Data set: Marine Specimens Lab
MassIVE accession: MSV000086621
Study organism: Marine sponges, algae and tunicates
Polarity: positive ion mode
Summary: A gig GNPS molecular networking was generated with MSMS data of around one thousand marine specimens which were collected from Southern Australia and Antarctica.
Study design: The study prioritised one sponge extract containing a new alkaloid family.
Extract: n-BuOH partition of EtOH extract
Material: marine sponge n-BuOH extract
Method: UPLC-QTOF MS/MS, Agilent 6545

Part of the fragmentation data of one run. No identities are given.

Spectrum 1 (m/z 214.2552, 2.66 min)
m/z|RA
55.0118|8
57.0285|100
58.0297|21
71.0382|11
117.0027|4
119.9920|6
134.0444|6
153.0111|10
161.0552|7

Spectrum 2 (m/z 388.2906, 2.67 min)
m/z|RA
55.0149|29
56.0093|14
57.0299|9
58.0252|100
67.0120|11
69.0291|17
70.0229|21
72.0391|9
72.9674|8
73.0430|6
81.0263|31
82.0260|7
84.0357|18
95.0364|8
96.9940|5
100.9587|24
105.0207|9
115.0372|9
134.9928|5
158.0305|5
252.2143|39
253.2189|16

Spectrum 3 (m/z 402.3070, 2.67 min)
m/z|RA
54.9800|12
55.0146|18
58.0245|22
67.0123|34
69.0265|23
72.0386|86
72.9669|13
79.0084|16
81.0255|23
83.0403|24
85.0449|18
91.0072|27
93.0249|11
95.0386|22
96.0400|10
98.0497|11
100.9584|17
109.0520|16
117.0200|14
266.2299|10
284.2410|100
285.2482|24

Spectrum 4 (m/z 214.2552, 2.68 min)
m/z|RA
55.0136|45
56.0189|37
57.0297|100
58.0297|28
71.0412|3
81.0229|8
83.0399|3
128.0089|7

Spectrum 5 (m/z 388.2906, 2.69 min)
m/z|RA
55.0149|17
56.0103|16
58.0244|100
67.0106|20
69.0263|17
70.0205|6
72.0364|6
79.0089|8
81.0247|16
83.0394|6
84.0363|14
86.0507|7
91.0067|13
93.0234|12
95.0361|11
100.9568|15
105.0216|9
119.0370|8
135.0642|6
143.0305|6
252.2120|32
253.2128|7

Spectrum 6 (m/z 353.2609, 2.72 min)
m/z|RA
55.0137|100
57.0278|24
67.0116|59
68.0133|25
69.0257|33
79.0084|94
80.0034|26
81.0242|78
91.0077|33
93.0224|48
94.0163|48
95.0372|80
97.0529|22
105.0189|22
106.0142|36
110.0104|25
119.9920|27
134.0093|50
135.0110|28
146.0063|30
187.0289|49
198.0358|30

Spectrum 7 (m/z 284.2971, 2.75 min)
m/z|RA
55.0139|31
56.0077|5
58.0253|29
67.0085|4
69.0277|12
70.0216|22
71.0282|13
72.0376|100
73.0417|14
79.0095|13
81.0262|5
82.0250|3
84.0349|43
85.0431|35
86.0497|23
91.0066|4
98.0475|24
129.0139|3
166.0212|4
169.0352|3
266.2245|4
269.2106|3

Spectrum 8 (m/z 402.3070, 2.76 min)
m/z|RA
52.9987|3
55.0144|12
58.0239|22
67.0117|4
68.0130|3
69.0268|15
70.0201|4
72.0380|100
81.0258|12
83.0398|6
84.0373|3
85.0423|19
86.0502|18
95.0384|12
98.0476|10
100.9584|42
109.0534|4
266.2295|13
267.2291|4
284.2412|51
285.2415|15

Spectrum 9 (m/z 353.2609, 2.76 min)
m/z|RA
55.0138|100
67.0112|84
69.0273|35
76.9941|13
79.0077|24
80.0044|39
81.0256|62
91.0073|68
93.0240|17
94.0182|25
95.0386|27
105.0201|38
106.0144|36
107.0364|18
108.0314|28
110.0095|15
131.0357|13
134.0081|27
146.0078|29
156.0372|16
157.0484|17
159.0185|13

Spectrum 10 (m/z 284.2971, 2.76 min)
m/z|RA
55.0149|32
56.0087|12
58.0259|55
67.0124|18
69.0257|7
70.0262|19
71.0272|13
72.0380|100
79.0094|12
80.0054|6
83.0436|7
84.0355|18
85.0438|39
86.0500|18
98.0485|15
99.0521|8
109.0498|6
112.0609|10
117.9898|6
127.9750|6
222.0787|6
266.2309|9

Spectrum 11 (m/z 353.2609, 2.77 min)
m/z|RA
55.0150|58
56.0100|13
57.0278|15
67.0118|100
79.0075|51
80.0022|14
81.0251|39
91.0066|45
94.0183|18
95.0364|46
105.0205|40
106.0169|30
117.0203|13
118.0146|13
119.9929|16
120.0282|33
133.0519|15
134.0084|42
145.0492|14
158.0082|16
187.0315|35
302.1153|15

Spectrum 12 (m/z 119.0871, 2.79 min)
m/z|RA
49.9759|12
50.9838|59
51.9897|17
52.9989|14
62.9817|8
64.9948|60
66.9962|8
67.0093|12
76.9935|100
78.0015|9
79.0056|10
80.0083|3
88.9917|14
91.0071|14
92.0078|3
101.9949|3
103.0031|11
104.0121|4
106.0214|4
107.0247|7

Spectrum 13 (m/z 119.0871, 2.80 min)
m/z|RA
49.9755|9
50.9836|48
51.9879|6
52.9998|6
55.0156|3
61.9715|6
62.9796|17
64.8833|8
64.9954|94
65.9987|5
66.9862|4
67.0130|6
68.0133|8
74.9822|3
75.9866|11
76.9943|100
78.0015|28
79.0036|15
91.0065|21
103.0048|38
106.0184|11
115.0048|3

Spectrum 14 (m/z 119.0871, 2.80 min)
m/z|RA
49.9751|8
50.9549|5
50.9849|69
51.9783|7
52.9980|25
58.0265|9
61.9713|7
62.9806|24
64.9962|37
66.9883|17
67.0123|26
74.9772|5
76.9938|100
78.0011|42
80.0052|5
82.0190|4
91.0076|30
92.0077|10
101.9971|14
103.0067|22
107.0224|19
115.0067|6

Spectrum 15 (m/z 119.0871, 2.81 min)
m/z|RA
50.9841|48
55.0162|5
62.9412|4
62.9825|13
64.9963|49
66.9878|16
67.0111|9
67.9822|5
76.8943|10
76.9932|100
77.9887|6
78.0019|48
79.0085|12
80.0003|4
91.0071|18
92.0033|9
93.9905|8
94.0167|5
103.0048|12
104.0070|12
106.0142|9
107.0288|9

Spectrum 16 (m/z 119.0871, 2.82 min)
m/z|RA
50.9837|30
51.9849|10
52.9976|19
55.0129|18
59.0289|18
64.9949|76
66.0001|8
66.9706|16
66.9844|48
67.0120|11
68.0043|8
76.9935|100
77.9952|29
80.0071|17
91.0061|79
92.0084|9
93.9899|19
103.0034|25
105.0028|17
105.0174|11
106.0148|20
107.0224|23

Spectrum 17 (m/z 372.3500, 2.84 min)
m/z|RA
55.0147|32
56.0088|13
57.0290|21
58.0243|100
59.0259|8
67.0115|28
69.0265|30
70.0237|17
71.0278|29
72.0384|18
81.0247|28
83.0402|15
84.0349|53
85.0169|7
85.0379|7
91.0083|8
95.0382|22
97.0512|8
103.0239|7
252.2142|94
253.2192|16
270.2195|11

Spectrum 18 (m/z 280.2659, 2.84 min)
m/z|RA
52.9977|14
55.0145|90
56.0081|19
56.0157|10
57.0062|12
57.0294|37
57.9882|18
58.9890|11
60.0050|22
67.0125|100
68.0054|22
69.0260|51
70.0225|13
76.9937|29
79.0105|29
80.0083|11
81.0108|16
81.0238|33
82.0190|67
83.0048|9
94.0188|15
105.0200|11

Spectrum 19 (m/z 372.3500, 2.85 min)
m/z|RA
55.0141|19
56.0095|23
56.9941|6
57.0295|14
58.0245|100
59.0252|4
67.0116|8
69.0270|31
71.0288|4
72.0392|8
79.0105|6
81.0254|28
83.0380|14
84.0339|45
87.0329|5
95.0380|27
98.0460|8
109.0528|5
182.1361|7
252.2141|75
253.2143|23
270.2301|7

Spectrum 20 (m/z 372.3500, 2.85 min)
m/z|RA
55.0138|25
56.0077|29
57.0296|31
58.0240|100
67.0119|17
69.0268|24
71.0291|12
71.0382|6
72.0369|12
79.0090|11
81.0231|36
83.0397|13
84.0345|26
95.0382|10
96.0389|6
98.0502|6
105.0191|17
109.0491|12
122.0086|8
154.1022|6
252.2149|68
253.2162|19

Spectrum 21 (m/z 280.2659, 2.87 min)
m/z|RA
55.0138|100
56.0088|36
57.0311|41
67.0111|60
68.0071|25
69.0273|48
72.0384|60
76.9941|34
79.0081|27
80.0032|24
80.0148|15
81.0247|34
83.0380|20
84.0356|23
93.0229|19
94.0204|25
94.0293|21
95.0384|27
105.0242|13
129.0176|12
159.0355|15
202.1102|12

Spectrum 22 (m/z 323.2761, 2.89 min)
m/z|RA
55.0133|75
67.0107|63
69.0257|16
76.9948|15
79.0096|52
81.0243|47
91.0073|100
93.0219|33
95.0376|43
105.0200|75
106.0264|18
107.0351|18
115.0066|16
117.0181|43
129.0196|37
131.0326|67
143.0320|19
144.0430|16
145.0525|43
157.0494|29
159.0614|18
173.0771|15

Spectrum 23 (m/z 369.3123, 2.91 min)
m/z|RA
55.0160|52
57.0297|100
58.0328|12
67.0118|66
68.9924|13
69.0271|28
71.0424|19
76.9936|15
79.0084|33
81.0240|34
83.0406|34
84.9838|16
91.0081|52
93.0235|39
95.0379|33
105.0211|22
107.0357|34
109.0519|15
117.0216|12
131.0346|13
143.0320|15
155.1022|18

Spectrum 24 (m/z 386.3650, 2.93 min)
m/z|RA
55.0140|14
56.0177|8
57.0285|32
58.0221|10
67.0120|18
69.0255|27
70.0247|12
72.0365|100
73.0399|7
79.0097|12
81.0248|28
83.0378|10
85.0174|8
85.0404|10
93.0113|8
95.0384|33
105.0198|13
108.0336|11
146.0505|8
266.2291|26
284.2384|86
285.2440|19

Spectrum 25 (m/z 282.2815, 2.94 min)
m/z|RA
55.0136|100
56.0089|33
57.0280|44
60.0023|8
67.0112|39
68.0070|8
69.0266|46
70.0215|27
71.0412|9
72.0419|9
76.9931|13
77.9972|7
79.0089|31
81.0230|25
82.0191|15
82.0278|8
83.0405|11
86.0151|8
91.0080|13
93.0208|9
98.0454|10
115.0011|9

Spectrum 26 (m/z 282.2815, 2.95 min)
m/z|RA
52.9995|9
55.0145|100
56.0107|46
56.9955|5
57.0293|17
57.9870|9
58.0307|5
67.0127|12
69.0272|12
70.0309|7
72.0455|6
76.9964|6
79.0119|4
81.0270|4
83.0033|5
84.0390|4
91.0092|4
94.0172|7
95.0373|5
105.0212|4
108.0330|3
195.0229|3

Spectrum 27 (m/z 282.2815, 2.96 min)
m/z|RA
52.9982|7
55.0137|100
56.0082|53
57.0113|6
57.0279|35
57.9863|6
60.0016|9
67.0113|31
68.0065|12
69.0269|12
71.0411|10
76.9952|4
79.0071|20
81.0241|23
82.0223|30
83.0415|8
86.0158|5
94.0178|5
95.0406|17
96.0368|12
109.0507|5
262.2046|9

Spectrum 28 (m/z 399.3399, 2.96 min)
m/z|RA
55.0140|81
57.0275|36
60.0051|18
67.0115|100
69.0275|40
76.9938|19
79.0102|21
81.0237|74
82.0280|19
86.0497|28
91.0073|56
93.0240|38
95.0368|23
105.0216|49
107.0005|19
107.0375|30
109.0528|38
117.0201|21
128.0082|21
129.0207|33
131.0379|28
145.0491|22

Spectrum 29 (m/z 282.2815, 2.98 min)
m/z|RA
52.9997|8
55.0146|100
55.9792|7
56.0098|71
57.0300|19
57.9918|7
58.0265|7
60.0029|9
67.0135|42
68.0113|11
69.0276|40
70.0195|10
76.9950|12
79.0097|31
80.0049|9
81.0113|7
81.0245|9
82.0207|16
83.0058|8
83.0403|10
105.0244|6
152.0085|8

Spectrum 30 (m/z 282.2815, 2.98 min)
m/z|RA
55.0148|100
56.0093|76
57.0289|34
57.9874|12
60.0023|13
67.0116|39
68.0041|13
69.0261|42
70.0268|6
71.0413|6
77.9981|10
79.0082|18
81.0085|12
81.0235|29
82.0192|10
83.0076|9
83.0400|11
91.0097|8
93.0234|11
94.0174|9
124.0610|6
217.9822|6

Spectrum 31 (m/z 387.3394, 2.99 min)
m/z|RA
55.0137|36
56.0077|12
67.0119|100
69.0252|26
76.9924|15
79.0090|79
81.0256|56
82.0254|15
91.0070|55
92.0086|12
93.0220|26
95.0365|78
98.0108|12
105.0217|74
107.0370|24
109.0500|15
117.0212|21
119.0352|24
121.0503|25
131.0355|24
133.0503|28
145.0476|15

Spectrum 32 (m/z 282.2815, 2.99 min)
m/z|RA
55.0133|100
56.0095|66
57.0133|9
57.0290|27
66.9963|7
67.0109|39
68.0047|6
69.0270|24
70.0218|12
71.9973|6
79.0101|42
81.0231|12
82.0204|24
83.0394|6
91.0056|21
92.0078|8
94.0248|8
95.0249|12
96.0329|8
97.0167|6
105.0156|10
267.2289|11

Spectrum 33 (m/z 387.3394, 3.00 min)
m/z|RA
55.0143|31
67.0126|71
68.0111|12
72.0360|11
79.0093|73
81.0252|62
82.0263|10
83.0347|13
91.0069|100
92.0092|8
93.0230|84
95.0373|31
105.0211|54
107.0355|10
109.0495|10
117.0198|15
118.0225|10
119.0336|9
131.0321|36
133.0506|17
135.0636|10
145.0504|20

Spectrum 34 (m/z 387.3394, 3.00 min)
m/z|RA
55.0143|60
67.0114|100
68.0166|17
69.0255|31
70.0221|16
76.9944|13
79.0092|42
81.0250|73
83.0378|24
91.0075|59
92.0144|13
93.0226|87
94.0244|31
95.0397|37
96.0419|11
105.0212|56
107.0391|14
109.0502|15
117.0206|32
119.0354|26
131.0360|11
145.0497|18

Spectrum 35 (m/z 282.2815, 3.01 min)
m/z|RA
55.0140|100
56.0092|25
57.0296|34
60.0030|15
66.9989|10
67.0117|34
68.0081|18
68.9902|12
69.0288|48
70.0291|11
71.0442|7
72.0012|22
79.0096|6
81.0271|34
82.0189|45
83.0385|18
94.0192|10
95.0415|14
96.0320|7
108.0331|7
121.0485|9
136.0662|9

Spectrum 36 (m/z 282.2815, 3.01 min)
m/z|RA
55.0129|100
56.0094|30
57.0284|14
58.0326|7
60.0019|9
66.0035|5
67.0102|10
68.0086|9
69.0291|10
70.0213|6
70.0330|15
76.9933|16
81.0097|6
81.0222|11
82.0199|5
84.0425|7
93.0220|13
107.0357|11
117.0215|7
129.0170|4
131.0331|4
223.0485|7

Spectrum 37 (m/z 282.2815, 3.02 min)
m/z|RA
54.9763|15
55.0138|100
56.0089|53
57.0292|66
58.0233|44
58.0308|19
67.0111|51
69.0257|24
71.0406|16
72.0379|17
79.0080|28
81.0243|25
93.0225|16
95.0345|26
97.0051|12
97.0524|16
105.0232|24
107.0364|16
117.0167|19
121.0478|18
126.0770|13
193.0536|16

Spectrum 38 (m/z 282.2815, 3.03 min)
m/z|RA
52.9996|14
55.0141|100
56.0090|70
57.0286|24
58.0250|14
66.9968|25
67.0114|54
69.0272|26
70.0217|14
72.0368|10
74.9818|10
79.0087|11
81.0224|21
82.0200|24
84.0344|20
91.0076|21
93.0200|17
95.0243|11
95.0359|14
105.0237|21
107.0343|11
131.0423|10

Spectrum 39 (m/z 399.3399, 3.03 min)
m/z|RA
55.0142|45
58.0349|12
60.0036|47
67.0118|87
69.0271|55
70.0249|20
76.9938|18
79.0092|100
81.0244|74
86.0510|17
91.0077|62
93.0229|77
95.0385|36
105.0216|46
116.0140|13
117.0210|35
119.0351|15
121.0520|12
129.0189|23
131.0365|48
145.0486|50
159.0650|13

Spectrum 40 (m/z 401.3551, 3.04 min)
m/z|RA
55.0144|29
60.0027|33
64.9947|19
67.0119|100
76.9938|15
79.0092|50
81.0240|70
91.0073|94
93.0237|38
95.0378|50
96.0327|22
105.0216|37
107.0346|21
108.0391|14
109.0508|15
117.0204|29
119.0356|39
120.0377|13
121.0497|25
129.0181|14
131.0357|24
133.0507|23

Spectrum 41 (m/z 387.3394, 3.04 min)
m/z|RA
55.0131|83
56.0081|23
67.0110|69
69.0268|36
76.9942|18
79.0094|100
80.0113|12
81.0238|72
91.0063|91
93.0223|49
94.0247|12
95.0364|41
96.0372|15
105.0200|72
107.0383|18
117.0191|27
119.0350|26
120.0347|13
121.0507|17
131.0330|23
133.0482|21
159.0625|14

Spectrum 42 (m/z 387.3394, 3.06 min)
m/z|RA
55.0140|36
67.0116|100
69.0260|28
76.9930|15
79.0086|72
80.0111|16
81.0237|70
83.0397|20
91.0077|55
93.0218|73
95.0373|60
105.0215|42
107.0365|17
109.0496|18
117.0180|35
119.0338|32
120.0382|11
121.0506|13
131.0372|20
133.0500|16
145.0464|33
159.0654|14

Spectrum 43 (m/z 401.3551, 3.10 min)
m/z|RA
55.0143|20
60.0041|69
67.0121|66
76.9939|13
79.0088|39
81.0252|51
84.0330|14
91.0081|100
92.0121|14
93.0238|63
95.0388|97
97.0517|15
105.0223|66
109.0531|24
117.0210|24
119.0376|35
122.0478|15
131.0335|28
133.0514|18
147.0640|15
159.0644|14
213.0620|12

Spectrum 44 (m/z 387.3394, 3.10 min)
m/z|RA
55.0149|40
67.0118|89
68.0162|16
69.0278|14
70.0227|13
79.0094|42
80.0071|12
81.0254|47
91.0074|100
93.0228|49
95.0402|34
105.0220|42
107.0367|18
109.0514|13
119.0374|21
121.0510|10
125.9714|9
131.0347|30
133.0509|8
145.0509|20
146.0506|8
161.0794|8

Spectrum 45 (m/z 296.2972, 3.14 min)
m/z|RA
55.0153|93
56.0095|100
57.0125|17
57.0302|43
60.0025|10
67.0123|38
69.0158|9
69.0275|67
70.0203|10
71.0440|7
76.9940|10
79.0084|16
81.0240|15
82.0220|31
83.0058|9
83.0413|8
84.0372|9
93.0224|20
94.0173|7
95.0385|16
96.0400|8
109.0386|8

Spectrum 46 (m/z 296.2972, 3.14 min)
m/z|RA
49.9749|8
52.9974|15
55.0143|71
56.0080|82
56.9915|15
57.0104|16
57.0286|73
58.0330|12
60.0001|9
67.0111|100
68.0081|33
69.0250|33
79.0057|17
81.0246|15
82.0200|26
83.0051|9
85.0520|11
86.0121|10
93.0247|13
95.0346|14
128.0121|7
217.2039|13

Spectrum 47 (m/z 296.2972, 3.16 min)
m/z|RA
53.0006|9
54.9766|10
55.0140|100
56.0088|68
56.9928|11
57.0291|30
60.0034|7
67.0114|14
69.0265|45
70.0223|7
71.0439|6
74.0160|6
79.0083|11
80.0113|7
81.0258|23
82.0191|39
83.0406|6
91.0079|11
93.0246|14
95.0372|14
109.0145|7
209.1141|10

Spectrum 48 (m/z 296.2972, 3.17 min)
m/z|RA
55.0144|47
56.0086|100
57.0107|14
57.0304|26
57.9871|14
61.0021|7
64.9974|5
67.0108|25
68.0078|11
69.0285|25
71.0387|7
71.9966|11
76.9923|8
80.0052|5
81.0244|20
82.0204|10
83.0023|12
83.0234|7
83.0413|22
91.0088|13
105.0203|8
243.0843|5

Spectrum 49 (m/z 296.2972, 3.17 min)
m/z|RA
55.0136|100
56.0110|57
57.0303|23
67.0122|85
69.0284|32
70.0207|16
79.0091|31
80.0052|19
81.0238|10
83.0028|24
83.0437|12
93.0070|10
97.0142|12
108.0365|22
117.0192|23
120.0280|14
121.0371|11
124.0640|11
142.0198|14
169.0443|19
171.0341|12
194.0031|9

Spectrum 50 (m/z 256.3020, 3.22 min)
m/z|RA
57.0283|20
58.0249|16
59.0291|6
60.0398|100
69.0259|7
93.0228|3
105.0222|6
117.0220|10
119.9973|4
129.0241|4
140.9751|7
147.0430|6
159.0651|7
223.0542|5

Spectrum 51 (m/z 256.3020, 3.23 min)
m/z|RA
57.0293|33
58.0241|21
60.0398|100
61.0410|6
71.0412|11
76.9960|7
79.0092|5
80.0085|3
81.0240|7
91.0067|8
105.0203|7
115.0075|8
126.9990|4
128.0383|4
134.0479|6
156.0281|5

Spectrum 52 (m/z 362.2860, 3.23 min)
m/z|RA
55.0142|25
57.9880|8
67.0122|43
76.9946|17
79.0095|16
80.0065|17
81.0256|16
91.0071|69
93.0091|9
93.0225|19
95.0383|16
105.0219|35
106.0166|46
107.0247|86
117.0193|28
120.0306|100
121.0381|21
130.0236|15
131.0337|20
134.0452|47
145.0466|11
162.0767|8

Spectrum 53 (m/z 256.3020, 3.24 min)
m/z|RA
55.0131|18
57.0293|25
58.0251|23
60.0382|100
67.0102|14
69.0258|10
76.9928|17
79.0065|23
81.0008|16
81.0212|9
91.0071|51
95.0045|13
95.0420|18
105.0197|10
106.0235|14
115.0061|6
119.0319|13
129.0164|13
134.0055|15
165.0169|10
193.9109|8
240.1166|14

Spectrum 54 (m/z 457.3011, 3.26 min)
m/z|RA
55.0140|10
56.9931|4
67.0119|23
69.0267|4
79.0087|11
81.0264|8
82.0194|4
83.0154|100
91.0068|12
93.0229|6
95.0135|8
95.0383|7
105.0219|6
107.0007|8
107.0399|4
119.0354|12
131.0324|12
145.0111|4
149.0571|4
191.0603|4
367.2189|4
421.2730|6

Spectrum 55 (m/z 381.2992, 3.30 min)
m/z|RA
55.0141|77
57.0038|26
67.0107|70
69.0267|35
79.0091|92
81.0253|61
91.0067|41
93.0229|100
95.0394|38
107.0351|22
121.0369|24
128.0133|24
129.0164|28
131.0322|58
132.0295|22
133.0493|31
135.0247|33
142.0189|22
143.0308|42
145.0482|68
155.0284|22
260.1202|21

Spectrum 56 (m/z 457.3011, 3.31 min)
m/z|RA
54.9781|6
57.0301|4
67.0123|18
69.0274|14
79.0100|5
81.0251|14
83.0151|100
83.0405|10
84.0178|6
91.0080|7
93.0247|7
105.0252|6
117.0188|4
120.0277|4
129.0198|9
145.0491|9
166.0678|4
183.0306|3
233.1137|3
257.0957|3
421.2727|9
422.2806|4

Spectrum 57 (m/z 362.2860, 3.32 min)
m/z|RA
55.0153|9
66.9983|8
67.0104|62
76.9958|9
79.0092|57
81.0233|28
91.0064|46
93.0107|28
93.0214|39
94.0178|22
95.0409|8
105.0215|30
106.0156|100
107.0232|99
117.0182|22
119.0327|11
120.0294|59
131.0325|36
134.0432|16
145.0455|14
159.0634|9
190.1022|15

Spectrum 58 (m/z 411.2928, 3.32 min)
m/z|RA
55.0133|43
57.0281|10
67.0104|19
69.0250|100
71.0021|12
71.0408|15
79.0064|12
81.0237|31
91.0045|14
93.0199|14
95.0010|10
95.0369|26
107.0324|11
109.0508|16
111.0300|10
129.0187|21
157.0467|14
173.0415|40
183.0615|16
197.0774|11
199.0557|25
227.0853|16

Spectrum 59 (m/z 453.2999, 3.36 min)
m/z|RA
55.0144|100
69.0271|52
71.0159|26
79.0102|56
81.0233|67
83.0135|69
91.0071|75
95.0014|29
95.0386|77
107.0356|52
109.0494|27
117.0192|33
121.0499|29
131.0334|49
132.0366|36
159.0625|24
225.0719|26
263.0849|26
312.0546|26
414.2064|24
415.2195|31
450.3202|24

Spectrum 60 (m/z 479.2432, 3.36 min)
m/z|RA
55.0138|81
67.0116|62
79.0092|73
81.0232|69
91.0059|79
99.0130|39
105.0205|92
109.0519|37
117.0213|100
129.0200|48
133.0503|60
143.0385|45
157.0472|61
175.0975|38
192.0183|41
194.0394|46
216.1134|44
225.0751|46
228.0995|41
254.0974|38
284.0492|50
344.1847|39

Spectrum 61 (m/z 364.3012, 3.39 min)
m/z|RA
55.0138|16
58.0128|16
67.0105|68
69.0266|17
76.9937|24
79.0109|30
81.0255|45
91.0074|25
93.0119|13
93.0223|21
95.0336|13
106.0154|100
107.0231|80
108.0304|26
117.0209|16
118.0164|24
120.0297|50
130.0231|13
132.0283|16
139.0438|13
162.0861|12
212.0889|13

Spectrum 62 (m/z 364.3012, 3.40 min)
m/z|RA
55.0145|38
67.0112|72
69.0236|22
76.9934|19
79.0103|100
81.0248|73
91.0075|67
93.0095|56
93.0217|37
95.0387|24
105.0196|40
106.0163|87
107.0232|43
107.0378|32
118.0203|30
119.0356|31
120.0307|34
120.0423|19
123.0642|22
132.0288|19
134.0462|30
172.0527|21

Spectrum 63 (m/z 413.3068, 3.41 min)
m/z|RA
55.0148|16
57.0285|10
67.0111|12
69.0262|100
70.0284|8
79.0093|9
81.0228|20
91.0071|7
93.0221|13
95.0369|10
105.0204|10
107.0350|10
109.0156|7
109.0519|5
111.0685|5
119.0339|9
127.1689|6
129.0171|5
131.0354|9
135.0639|5
159.0631|5
173.0419|6
